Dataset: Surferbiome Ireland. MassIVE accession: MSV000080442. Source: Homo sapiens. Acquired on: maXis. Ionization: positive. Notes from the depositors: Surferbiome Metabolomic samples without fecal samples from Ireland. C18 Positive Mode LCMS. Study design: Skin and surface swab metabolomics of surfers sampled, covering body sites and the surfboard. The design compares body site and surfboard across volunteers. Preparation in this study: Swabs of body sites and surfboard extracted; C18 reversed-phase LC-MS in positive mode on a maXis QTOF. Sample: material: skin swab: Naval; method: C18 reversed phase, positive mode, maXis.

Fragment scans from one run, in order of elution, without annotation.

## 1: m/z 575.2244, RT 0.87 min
365.137 [100]
337.104 [75]
261.108 [45]
366.139 [36]
338.107 [23]
150.057 [9]
388.108 [8]
367.180 [8]
262.113 [8]
487.086 [8]
225.160 [8]
338.145 [8]
534.860 [8]
163.068 [8]
261.146 [7]
365.200 [7]
149.056 [7]
475.087 [6]
233.079 [6]
367.142 [6]
413.248 [6]
541.191 [6]

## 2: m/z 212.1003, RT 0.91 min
149.060 [100]
105.034 [32]
150.063 [19]
106.039 [6]
104.921 [4]
94.057 [4]
193.049 [4]
105.059 [4]
109.072 [3]
135.116 [3]
99.043 [3]
197.108 [3]
78.930 [3]
137.054 [3]
155.993 [3]
151.061 [3]
195.128 [3]
122.105 [2]
163.038 [2]
169.124 [2]
203.957 [2]

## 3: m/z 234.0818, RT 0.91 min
234.082 [100]
101.059 [45]
221.077 [42]
217.143 [40]
225.091 [40]
139.077 [38]
82.033 [35]
125.033 [34]
210.960 [32]
116.041 [31]
217.032 [30]
157.803 [27]
209.864 [24]
176.062 [23]
132.099 [12]
208.800 [12]
217.964 [12]
227.945 [4]

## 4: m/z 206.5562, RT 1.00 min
149.095 [100]
105.036 [71]
195.066 [70]
157.095 [64]
204.061 [62]
149.020 [58]
170.087 [58]
97.992 [57]
120.102 [56]
109.062 [55]
131.068 [53]
150.053 [52]
99.041 [46]
205.035 [46]
171.105 [42]
202.014 [40]
101.983 [37]
145.100 [36]
189.112 [18]
170.178 [16]

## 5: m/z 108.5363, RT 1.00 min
98.512 [100]
95.033 [35]
102.413 [20]
90.721 [5]

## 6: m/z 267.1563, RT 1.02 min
267.158 [100]
181.126 [52]
251.221 [51]
179.053 [50]
179.146 [47]
249.149 [42]
182.869 [40]
105.039 [40]
218.049 [38]
209.030 [36]
244.020 [35]
151.114 [34]
203.055 [34]
255.124 [32]
263.113 [32]
249.171 [31]
250.226 [30]
135.079 [30]
149.053 [30]
171.084 [30]
251.028 [30]
157.095 [28]

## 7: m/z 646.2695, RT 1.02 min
315.120 [100]
149.060 [84]
337.107 [49]
332.150 [27]
316.131 [19]
241.193 [17]
347.018 [16]
149.086 [15]
150.065 [13]
512.161 [12]
151.072 [12]
417.014 [12]
283.160 [12]
307.149 [12]
148.838 [11]
163.081 [11]
334.157 [11]
365.134 [11]
616.835 [11]
247.745 [11]
335.180 [11]
398.150 [10]

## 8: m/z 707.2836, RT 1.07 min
365.136 [100]
297.263 [17]
341.864 [16]
337.104 [15]
261.150 [13]
482.027 [13]
525.181 [12]
265.142 [11]
187.078 [11]
400.159 [11]
408.055 [11]
653.544 [10]
362.983 [10]
364.257 [10]
356.296 [10]
367.143 [10]
393.258 [10]
501.141 [9]
163.109 [9]
289.165 [9]
609.079 [7]
366.144 [7]

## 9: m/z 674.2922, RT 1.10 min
163.077 [100]
149.061 [29]
343.150 [19]
365.134 [18]
315.116 [12]
249.061 [12]
378.124 [10]
164.082 [10]
516.255 [10]
646.550 [10]
357.156 [9]
337.091 [9]
366.149 [9]
447.014 [9]
462.931 [9]
613.222 [9]
344.149 [8]
354.939 [8]
375.231 [8]
435.042 [8]
199.070 [7]
262.772 [7]

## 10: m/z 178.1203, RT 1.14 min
178.121 [100]
91.054 [64]
142.096 [54]
143.110 [50]
143.046 [48]
128.947 [40]
144.072 [35]
158.959 [35]
141.956 [32]

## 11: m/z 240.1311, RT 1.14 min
163.077 [100]
164.077 [40]
105.032 [31]
207.060 [23]
211.076 [22]
181.086 [22]
177.143 [21]
105.049 [18]
117.090 [18]
113.058 [17]
99.113 [17]
223.103 [17]
99.045 [15]
170.936 [15]
213.991 [15]
223.160 [15]
122.086 [14]
221.118 [14]
137.131 [14]
145.098 [14]
212.986 [14]
141.129 [13]

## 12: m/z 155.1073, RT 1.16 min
95.085 [100]
155.108 [69]
137.100 [52]
105.031 [45]
107.088 [18]

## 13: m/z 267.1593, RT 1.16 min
267.162 [100]
173.092 [46]
205.117 [26]
149.063 [24]
149.136 [24]
179.144 [24]
227.037 [22]
231.135 [21]
188.116 [18]
249.152 [16]
185.134 [14]
244.023 [14]
249.114 [14]
169.104 [11]
99.047 [8]
152.005 [3]
204.193 [3]

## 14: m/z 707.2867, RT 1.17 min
365.135 [100]
366.137 [41]
150.075 [25]
397.143 [22]
338.108 [18]
392.160 [17]
515.027 [16]
367.142 [15]
337.107 [15]
221.935 [15]
503.070 [15]
344.165 [14]
499.177 [13]
623.107 [13]
674.092 [13]
705.165 [13]
171.977 [12]
586.120 [11]
549.929 [11]
620.519 [10]
409.052 [10]
362.404 [9]

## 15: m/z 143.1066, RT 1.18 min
143.105 [100]
84.959 [73]
85.065 [55]
125.099 [50]
96.051 [47]
97.100 [47]
102.968 [47]
88.933 [44]
125.060 [44]
83.084 [43]
116.007 [43]
141.048 [41]
126.100 [40]
98.090 [38]
99.916 [24]
107.082 [20]

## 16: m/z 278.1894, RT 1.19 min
233.133 [100]
177.093 [69]
191.088 [66]
242.882 [62]
106.070 [55]
224.951 [52]
183.099 [52]
180.100 [49]
218.114 [46]
267.059 [44]
192.956 [43]
258.254 [42]
95.082 [41]
155.041 [40]
110.869 [39]
159.077 [37]
202.082 [37]
143.103 [35]
255.127 [32]
221.124 [32]
261.227 [31]
223.168 [30]

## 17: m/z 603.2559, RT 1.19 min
365.138 [100]
233.076 [64]
337.112 [51]
366.138 [44]
600.451 [38]
215.019 [36]
285.073 [36]
235.058 [34]
265.061 [33]
346.159 [33]
441.279 [32]
435.108 [30]
307.128 [28]
365.217 [28]
261.107 [28]
291.034 [27]
439.248 [27]
462.046 [27]
338.100 [26]
391.203 [26]
428.787 [25]
429.075 [25]

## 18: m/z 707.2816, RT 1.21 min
365.136 [100]
610.925 [23]
628.053 [23]
497.202 [21]
361.243 [20]
219.230 [20]
365.194 [20]
367.149 [19]
473.165 [18]
260.046 [18]
480.885 [17]
365.267 [17]
591.140 [17]
366.221 [16]
394.158 [16]
453.344 [16]
469.071 [15]
549.849 [15]
391.030 [14]
495.059 [14]
367.207 [13]
173.848 [13]

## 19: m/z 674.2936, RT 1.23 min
163.074 [100]
337.101 [66]
365.134 [48]
150.062 [39]
343.156 [29]
439.060 [28]
233.070 [24]
347.107 [24]
149.061 [23]
432.021 [23]
361.175 [20]
360.179 [20]
177.794 [20]
437.026 [20]
116.977 [19]
105.031 [18]
359.183 [18]
259.089 [18]
344.154 [18]
165.085 [17]
89.862 [17]
316.134 [17]

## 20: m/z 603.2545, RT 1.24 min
366.142 [100]
365.133 [83]
261.109 [66]
337.107 [57]
446.241 [46]
393.117 [45]
227.163 [44]
316.133 [43]
143.191 [43]
297.171 [42]
283.036 [39]
291.160 [39]
301.801 [39]
402.828 [38]
289.152 [36]
357.096 [36]
262.885 [35]
320.986 [33]
497.255 [31]
338.096 [30]
371.080 [30]
462.080 [27]

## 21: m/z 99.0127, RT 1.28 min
98.513 [100]
99.012 [73]
98.987 [66]

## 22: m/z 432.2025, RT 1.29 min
233.078 [100]
118.089 [48]
149.061 [35]
348.167 [35]
311.162 [32]
119.091 [31]
149.933 [29]
211.978 [29]
164.077 [28]
234.080 [24]
313.097 [24]
389.146 [24]
225.921 [22]
404.030 [22]
191.041 [22]
365.134 [20]
389.091 [20]
392.225 [20]
227.933 [19]
360.020 [19]
337.110 [19]
379.199 [13]

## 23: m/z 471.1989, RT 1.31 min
261.109 [100]
233.079 [60]
112.036 [30]
132.105 [29]
282.141 [27]
469.166 [26]
163.076 [25]
339.113 [25]
178.947 [24]
261.163 [24]
131.121 [24]
423.281 [24]
431.190 [24]
145.129 [21]
453.146 [21]
263.117 [21]
283.150 [21]
313.055 [21]
287.057 [20]
262.111 [18]
281.137 [18]
372.168 [17]

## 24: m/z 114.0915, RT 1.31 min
85.062 [100]
114.092 [89]

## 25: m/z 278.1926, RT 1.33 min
278.191 [100]
87.046 [75]
234.136 [64]
233.140 [53]
257.112 [52]
191.090 [50]
212.177 [43]
105.031 [42]
224.153 [42]
99.043 [41]
95.082 [40]
193.083 [40]
217.099 [38]
243.164 [36]
207.052 [36]
273.040 [36]
236.032 [35]
211.937 [34]
219.098 [31]
275.737 [31]
219.039 [28]
191.058 [22]

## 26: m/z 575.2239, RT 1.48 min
365.135 [100]
337.104 [60]
366.140 [26]
261.113 [16]
262.115 [10]
338.106 [9]
163.083 [9]
261.070 [8]
101.057 [7]
265.139 [7]
355.103 [7]
367.140 [7]
447.022 [7]
217.037 [7]
94.898 [6]
263.129 [6]
245.177 [6]
340.252 [6]
149.063 [5]
370.111 [5]
207.266 [5]
233.079 [5]

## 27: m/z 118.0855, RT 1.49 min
118.085 [100]
77.031 [12]
100.110 [7]
114.966 [5]

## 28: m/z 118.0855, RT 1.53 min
118.085 [100]
116.528 [43]
106.150 [40]
91.053 [23]
97.575 [4]

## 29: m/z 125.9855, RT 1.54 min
108.044 [100]
112.031 [71]
84.957 [70]
110.073 [55]
114.937 [9]

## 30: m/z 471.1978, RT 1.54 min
261.108 [100]
393.045 [43]
227.132 [38]
437.146 [38]
409.393 [35]
234.084 [34]
183.094 [33]
267.023 [32]
413.276 [32]
197.013 [30]
262.106 [30]
163.076 [28]
452.266 [28]
289.054 [27]
233.078 [25]
221.026 [25]
437.096 [22]
365.399 [21]
235.080 [20]
337.103 [20]
344.168 [20]
263.097 [18]

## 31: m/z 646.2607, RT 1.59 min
149.060 [100]
337.110 [38]
332.143 [23]
452.025 [21]
511.204 [19]
105.037 [18]
366.141 [18]
365.035 [18]
349.202 [17]
362.976 [17]
308.384 [17]
333.006 [16]
316.118 [16]
151.065 [15]
274.075 [15]
477.000 [15]
223.091 [14]
330.211 [14]
315.161 [14]
294.992 [14]
150.064 [13]
186.901 [13]

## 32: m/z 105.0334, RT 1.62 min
105.033 [100]
84.082 [24]
100.029 [20]
82.885 [2]

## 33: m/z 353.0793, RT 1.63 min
351.220 [100]
144.144 [61]
257.051 [58]
133.085 [50]
234.894 [48]
285.063 [41]
333.111 [40]
333.234 [39]
181.083 [37]
312.109 [36]
267.049 [35]
295.050 [32]
300.983 [29]
303.966 [29]
313.072 [22]
314.068 [21]
263.278 [19]
263.052 [16]
353.080 [15]
212.085 [5]
235.062 [5]

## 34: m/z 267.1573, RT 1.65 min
267.157 [100]
243.148 [47]
248.146 [39]
207.146 [38]
245.099 [37]
99.079 [36]
184.099 [36]
246.111 [36]
135.118 [31]
99.041 [31]
231.159 [30]
111.042 [26]
129.087 [25]
98.978 [24]
211.116 [23]
249.149 [23]
120.034 [19]
241.187 [7]
225.076 [5]
122.081 [3]
178.070 [3]

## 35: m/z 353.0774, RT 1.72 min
179.003 [100]
334.302 [96]
111.047 [87]
191.179 [72]
295.058 [69]
333.180 [68]
231.207 [66]
219.086 [62]
154.994 [61]
313.051 [59]
324.031 [56]
337.220 [54]
136.079 [53]
267.049 [53]
281.170 [53]
206.840 [47]
226.989 [47]
351.217 [47]
263.046 [45]
231.183 [42]
275.255 [42]
285.171 [41]

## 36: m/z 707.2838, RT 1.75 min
365.135 [100]
366.135 [31]
337.112 [26]
589.542 [19]
365.214 [19]
241.042 [19]
371.087 [18]
407.064 [17]
389.056 [17]
503.280 [16]
415.044 [16]
285.063 [16]
564.168 [16]
577.088 [15]
356.953 [15]
485.005 [15]
486.078 [15]
229.048 [14]
260.932 [13]
587.266 [13]
488.052 [13]
368.206 [13]

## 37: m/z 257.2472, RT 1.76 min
163.074 [100]
239.146 [51]
257.244 [51]
105.038 [36]
108.904 [32]
238.227 [32]
127.078 [31]
95.087 [30]
137.098 [30]
157.080 [30]
235.007 [29]
113.029 [27]
240.148 [25]
197.056 [25]
160.998 [23]
223.207 [20]
229.102 [20]
223.739 [13]
211.130 [12]
151.109 [11]
252.912 [4]

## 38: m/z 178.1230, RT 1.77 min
178.124 [100]
158.969 [45]
143.041 [44]
137.103 [42]
119.052 [40]
147.044 [37]
162.016 [35]
141.089 [32]
142.091 [28]
131.971 [27]
161.097 [27]
143.100 [26]
84.963 [25]
130.080 [4]

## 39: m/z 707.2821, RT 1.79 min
365.137 [100]
366.142 [34]
151.075 [14]
337.110 [13]
173.016 [12]
338.100 [12]
356.949 [11]
315.158 [10]
365.207 [10]
439.923 [10]
641.052 [9]
571.196 [9]
243.099 [8]
268.057 [8]
365.747 [8]
367.131 [8]
453.031 [8]
572.180 [8]
391.038 [8]
662.237 [8]
163.071 [8]
263.901 [8]

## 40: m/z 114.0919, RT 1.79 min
114.090 [100]
103.300 [4]

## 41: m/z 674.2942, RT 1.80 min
163.077 [100]
365.133 [52]
337.110 [46]
149.058 [41]
343.152 [37]
165.077 [22]
332.161 [21]
315.165 [21]
534.561 [20]
213.105 [19]
343.196 [19]
366.128 [17]
105.031 [16]
346.400 [16]
360.176 [16]
332.136 [15]
359.044 [15]
254.239 [14]
315.124 [14]
359.195 [14]
611.923 [14]
447.148 [14]

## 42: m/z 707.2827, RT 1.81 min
365.136 [100]
337.102 [32]
366.141 [32]
181.056 [19]
647.000 [18]
467.226 [14]
368.083 [13]
459.119 [13]
163.073 [13]
366.213 [13]
254.292 [13]
384.084 [13]
407.044 [13]
627.222 [13]
320.192 [12]
367.158 [12]
385.953 [11]
529.367 [11]
368.137 [10]
668.118 [10]
409.048 [10]
393.830 [10]

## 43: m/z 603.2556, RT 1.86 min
365.133 [100]
261.110 [77]
337.106 [75]
331.216 [52]
366.149 [52]
291.117 [47]
338.111 [44]
411.166 [40]
248.011 [39]
163.073 [36]
142.941 [35]
448.954 [33]
406.980 [33]
360.658 [32]
319.038 [31]
245.174 [30]
407.101 [30]
267.120 [30]
342.971 [30]
365.216 [30]
323.191 [28]
476.037 [28]

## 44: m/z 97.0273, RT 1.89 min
97.027 [100]
97.100 [30]
96.995 [22]

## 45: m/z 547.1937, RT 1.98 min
337.105 [100]
338.109 [26]
233.077 [13]
339.117 [3]
234.085 [3]
334.691 [2]
265.317 [2]
226.005 [2]
277.128 [2]
246.889 [2]

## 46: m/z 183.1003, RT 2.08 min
159.967 [100]
177.977 [50]
165.091 [47]
159.067 [33]
131.972 [32]
141.961 [32]
130.966 [31]
123.083 [30]
125.100 [29]
156.140 [28]
113.966 [27]
85.064 [27]
98.958 [26]
140.044 [26]
150.062 [26]
157.092 [26]
125.059 [25]
99.043 [24]
137.094 [23]
160.001 [21]
183.102 [21]
121.099 [19]

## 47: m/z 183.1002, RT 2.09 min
165.091 [100]
131.978 [65]
141.961 [62]
183.101 [58]
160.968 [48]
159.969 [47]
97.970 [42]
155.106 [33]
166.090 [32]
137.097 [31]
106.942 [31]
167.070 [30]
156.132 [30]
93.080 [28]
85.066 [26]
123.043 [25]
155.125 [25]
95.087 [24]
113.967 [24]
112.957 [23]
131.959 [23]
123.120 [20]

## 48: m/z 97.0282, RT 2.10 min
97.027 [100]
97.061 [53]
97.042 [47]
96.055 [34]
96.006 [11]

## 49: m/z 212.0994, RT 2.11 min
149.059 [100]
105.033 [38]
150.061 [23]
153.093 [5]
109.068 [5]
148.959 [5]
182.909 [5]
150.138 [4]
179.002 [4]
82.006 [4]
149.928 [4]
151.067 [4]
154.989 [4]
100.035 [4]
97.106 [3]
155.068 [3]
175.143 [3]
197.025 [3]
106.033 [3]
108.088 [3]
108.875 [3]
184.142 [3]

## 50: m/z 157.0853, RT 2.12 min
157.087 [100]
141.089 [75]
107.034 [53]
112.109 [46]
101.065 [41]
124.998 [41]
95.087 [37]
127.109 [34]
99.079 [33]
134.078 [9]

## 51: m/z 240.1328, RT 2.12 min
163.075 [100]
221.219 [27]
217.972 [22]
127.111 [20]
155.103 [20]
220.100 [19]
109.099 [18]
203.109 [17]
105.035 [16]
164.083 [16]
109.061 [16]
145.100 [16]
106.034 [15]
195.049 [15]
195.174 [15]
195.137 [14]
204.051 [14]
236.080 [14]
205.114 [14]
123.116 [12]
179.000 [12]
153.099 [12]

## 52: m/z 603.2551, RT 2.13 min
365.136 [100]
337.108 [55]
338.111 [28]
261.119 [26]
267.052 [25]
163.073 [24]
601.128 [23]
269.034 [21]
287.124 [21]
289.138 [21]
559.296 [21]
285.066 [20]
255.079 [19]
260.145 [19]
242.903 [16]
146.884 [15]
504.212 [15]
235.098 [15]
408.075 [15]
366.137 [14]
441.116 [14]
483.102 [14]

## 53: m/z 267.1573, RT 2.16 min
174.092 [100]
251.238 [100]
246.074 [95]
97.102 [93]
225.061 [92]
123.118 [89]
105.071 [82]
265.314 [77]
115.107 [74]
113.963 [70]
249.221 [70]
231.137 [69]
167.108 [66]
240.148 [62]
208.068 [58]
155.926 [54]
239.154 [54]
177.093 [53]
124.086 [51]
197.016 [51]
173.094 [50]
253.782 [50]

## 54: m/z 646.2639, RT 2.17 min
149.059 [100]
337.105 [75]
315.120 [69]
332.146 [36]
333.155 [23]
358.182 [17]
149.080 [15]
150.061 [15]
316.118 [13]
342.949 [13]
313.097 [12]
338.106 [12]
411.891 [12]
544.618 [11]
127.116 [11]
239.978 [11]
337.149 [11]
151.153 [11]
124.066 [10]
267.159 [10]
407.172 [10]
349.061 [10]

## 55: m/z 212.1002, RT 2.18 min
149.060 [100]
105.035 [52]
106.038 [10]
150.062 [10]
155.061 [6]
124.055 [6]
163.076 [6]
95.051 [6]
127.078 [6]
87.061 [5]
149.970 [5]
85.025 [5]
130.998 [4]
99.045 [4]
177.109 [4]
151.067 [4]
153.016 [4]
90.895 [4]
195.120 [4]
154.088 [4]
159.818 [4]
153.065 [3]

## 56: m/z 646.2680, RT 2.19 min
337.104 [100]
149.060 [92]
315.123 [40]
316.124 [35]
150.061 [24]
332.143 [23]
338.108 [20]
314.749 [16]
317.074 [15]
392.144 [15]
204.938 [13]
437.912 [12]
334.153 [12]
612.224 [12]
367.249 [11]
314.788 [11]
587.363 [10]
305.150 [10]
391.039 [10]
439.236 [10]
374.038 [9]
602.065 [9]

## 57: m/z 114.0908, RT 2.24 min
114.091 [100]
95.018 [50]

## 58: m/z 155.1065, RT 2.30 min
155.104 [100]
109.098 [61]
114.060 [60]
98.057 [58]
127.109 [50]
119.082 [47]
145.033 [47]
143.002 [42]
145.942 [40]
132.975 [39]
99.041 [36]
113.965 [30]
102.049 [26]

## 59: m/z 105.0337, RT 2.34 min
105.033 [100]
90.462 [16]
97.014 [16]
98.023 [13]
75.640 [2]

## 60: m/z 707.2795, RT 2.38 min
365.137 [100]
337.101 [33]
261.115 [14]
366.194 [13]
367.191 [13]
368.135 [12]
499.172 [12]
366.132 [10]
477.091 [10]
149.058 [9]
317.034 [9]
648.158 [9]
253.140 [9]
407.032 [9]
223.026 [9]
243.142 [9]
367.140 [9]
566.573 [9]
410.065 [8]
354.014 [8]
417.002 [8]
527.119 [8]
